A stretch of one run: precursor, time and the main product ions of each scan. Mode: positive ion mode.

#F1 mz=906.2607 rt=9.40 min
207.0312	1
221.0831	4
266.9988	1
281.0499	4
295.1028	1
299.0583	1
341.0156	4
355.0695	11
359.0281	1
415.0354	2
429.0884	18
489.0505	1
503.1078	2
577.1238	1
589.5134	1
603.5334	1
604.5405	1
651.1459	1
819.7935	1
893.7228	1
906.2603	100

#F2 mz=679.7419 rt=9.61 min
88.1122	15
578.6592	7
592.6377	100
679.7435	38

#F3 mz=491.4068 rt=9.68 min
83.0857	1
107.0888	2
155.1092	1
284.2965	2
339.2887	1
343.0172	6
389.2404	2
431.0896	8
435.2350	3
491.4117	100

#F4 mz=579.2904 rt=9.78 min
57.0713	3
95.0850	4
123.1158	3
253.2508	6
301.1404	100
577.6709	5
579.2947	11

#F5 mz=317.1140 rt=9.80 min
98.9738	9
214.9521	3
256.9623	60
259.0979	7
274.9778	24
317.1150	100

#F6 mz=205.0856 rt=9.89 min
65.0405	4
119.9779	6
121.0271	7
122.9402	9
127.9544	10
149.0215	100
150.9481	3
163.9669	26
170.9660	5

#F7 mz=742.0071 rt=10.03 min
576.8435	1
577.8497	31
601.5330	3
609.6724	2
659.9272	16
689.4973	2
725.4376	2
742.0079	100

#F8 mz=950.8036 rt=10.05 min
265.2521	1
339.2886	1
381.2986	1
449.3626	1
463.3775	2
465.3931	2
491.3729	4
493.3884	20
509.3832	8
521.4196	1
601.5168	2
603.5348	11
605.5144	1
619.5299	5
679.5729	2
763.6684	3
773.6283	2
774.6605	7
791.6551	1
792.6696	2
808.6666	1
950.8007	100

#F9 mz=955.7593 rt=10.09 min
475.3024	1
487.3751	5
531.3659	2
559.3946	1
586.4211	1
615.4586	2
625.5172	2
684.5311	14
697.5353	2
753.6024	5
767.6165	6
768.6233	23
769.6318	7
796.6210	4
797.6273	33
813.6224	16
841.6167	2
881.7563	3
909.7523	26
925.7288	4
955.7598	100

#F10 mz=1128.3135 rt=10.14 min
221.0845	3
281.0502	3
295.1032	2
299.0614	1
341.0161	2
355.0693	10
369.1233	1
415.0355	1
429.0887	10
489.0573	1
503.1085	4
577.1301	1
651.1465	1
1111.2859	3
1128.3187	100

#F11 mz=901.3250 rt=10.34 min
340.2920	13
575.4969	24
576.5049	70
577.5087	100
578.5148	78
579.5259	18
596.8567	35
597.8647	19
600.5073	29
601.5106	68
602.5175	72
603.5267	38
604.5333	47
605.5378	23
606.5419	18
612.8854	18
628.5340	21
629.5414	27
630.5445	31
631.5565	13
884.7697	67
901.3165	75

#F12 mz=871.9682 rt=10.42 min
135.1150	11
184.0703	12
247.2440	10
265.2511	9
289.2605	7
339.2910	15
501.4733	9
527.4904	8
549.4820	13
554.4911	8
567.5177	18
573.4931	42
575.5078	29
588.4874	6
589.5225	16
601.5297	10
602.5200	10
603.5342	100
627.5264	16
853.7563	21
855.7408	10
857.7582	68

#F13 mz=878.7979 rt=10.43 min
340.2901	1
341.2947	1
550.4891	1
551.4958	1
552.5002	1
575.5024	2
576.5070	6
577.5100	15
578.5135	23
579.5186	18
580.5286	5
581.5331	3
602.5248	1
603.5309	2
604.5352	6
605.5420	10
606.5446	12
607.5494	8
633.5651	1
843.7609	1
861.7748	3
878.7993	100

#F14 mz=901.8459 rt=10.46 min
245.2266	6
263.2372	11
264.2408	5
265.2531	6
339.2902	18
340.2937	11
575.5051	9
576.5084	18
601.5192	70
602.5230	95
603.5343	77
604.5374	100
629.5515	6
630.5560	20
866.7696	8
884.7799	43
898.9014	5

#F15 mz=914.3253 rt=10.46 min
339.2899	2
340.2930	2
576.5073	2
590.5236	3
591.5261	2
601.5199	6
602.5240	8
603.5350	8
604.5377	11
605.5417	3
608.8620	3
609.8663	36
610.8726	43
611.8791	31
612.8852	17
613.8911	6
614.5226	2
615.5262	3
629.5464	1
630.5515	2
897.7854	2
914.3296	100

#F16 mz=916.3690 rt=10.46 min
610.8730	11
611.8802	100
612.8871	92
613.8922	39
614.8953	4

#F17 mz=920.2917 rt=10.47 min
611.8811	3
612.8882	5
613.8923	33
614.8964	86
615.8999	100
616.9016	4

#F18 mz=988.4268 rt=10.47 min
88.1119	17
613.9063	4
614.8982	6
615.9035	7
641.5513	13
643.5668	9
665.5538	3
689.5516	4
689.6108	4
906.7611	100
930.7575	5
971.8111	6
988.4338	94

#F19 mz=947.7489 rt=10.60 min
88.1119	100
89.1152	11
327.2279	19
603.5276	27
605.5402	11
627.5172	8
629.5410	6
643.5242	16
665.4523	53
665.5269	10
665.5641	7
887.7863	7
935.8015	17

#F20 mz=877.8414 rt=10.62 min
576.5068	4
577.5193	62
578.5228	100
603.5356	28
604.5393	58
606.5528	5
860.7803	5

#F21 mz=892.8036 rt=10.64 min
591.5353	5
592.5387	18
593.5421	20
603.5350	4
604.5389	11
605.5421	10
609.5449	2
610.5471	3
875.7992	1
892.8154	100

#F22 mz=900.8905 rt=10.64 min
263.2359	3
339.2892	8
575.5039	8
577.5197	44
592.5376	3
601.5193	100
603.5355	87
604.5376	3
627.5369	10
629.5516	5
865.7670	3
883.7781	15
892.8023	3

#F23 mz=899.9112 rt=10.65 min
263.2300	26
265.2491	53
289.2552	16
339.2874	26
574.4977	22
575.4974	28
576.5081	71
577.5045	28
577.5251	61
578.5150	17
600.5046	28
601.5178	82
601.5364	17
602.5145	53
603.5306	100
604.5354	33
616.5294	29
617.5493	26
628.5334	29
629.5463	35
881.7900	40
882.7527	21

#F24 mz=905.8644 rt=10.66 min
579.5256	4
603.5344	13
604.5381	57
605.5419	100
606.5452	85
631.5574	3
888.8029	10

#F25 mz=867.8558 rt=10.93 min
579.5347	65
580.5381	100

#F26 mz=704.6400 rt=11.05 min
111.0484	1
184.0715	2
190.1661	1
201.1615	1
301.2905	1
328.3028	1
342.3260	1
347.2921	1
367.3453	1
368.3352	3
369.3519	2
370.3593	3
376.3246	1
416.3587	2
548.5312	1
584.9299	1
644.6068	4
644.8459	1
646.6096	1
663.6014	3
686.6350	2
704.6431	100

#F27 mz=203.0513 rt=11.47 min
60.0468	4
82.9976	12
101.0071	6
101.9480	5
102.0926	6
102.1277	8
143.0560	11
161.0931	7
161.1085	5
169.0539	6
186.9851	4
203.0510	100

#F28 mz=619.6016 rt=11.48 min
297.2544	5
525.8915	19
542.9323	18
559.9584	13
560.9313	7
619.6005	100

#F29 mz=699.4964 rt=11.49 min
340.3905	3
579.5358	19
601.5161	25
620.7021	91
699.4930	100

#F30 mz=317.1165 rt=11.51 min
80.9479	1
88.1112	1
89.1182	1
98.9781	1
128.9528	2
167.0938	1
183.0034	2
196.9722	1
256.9669	11
256.9815	1
257.2471	6
271.2055	2
274.9768	5
299.1620	5
299.1865	1
299.2073	3
299.2817	2
300.1472	1
317.1155	100

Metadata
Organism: Homo sapiens
Sample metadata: strain: Huh7 Lok cell line; dose: 200 uM; method: QTOF positive mode; medium: delipidated serum DMEM; genotype: non-target control; material: cells; treatment: oleic acid; time: 24 h
Dataset: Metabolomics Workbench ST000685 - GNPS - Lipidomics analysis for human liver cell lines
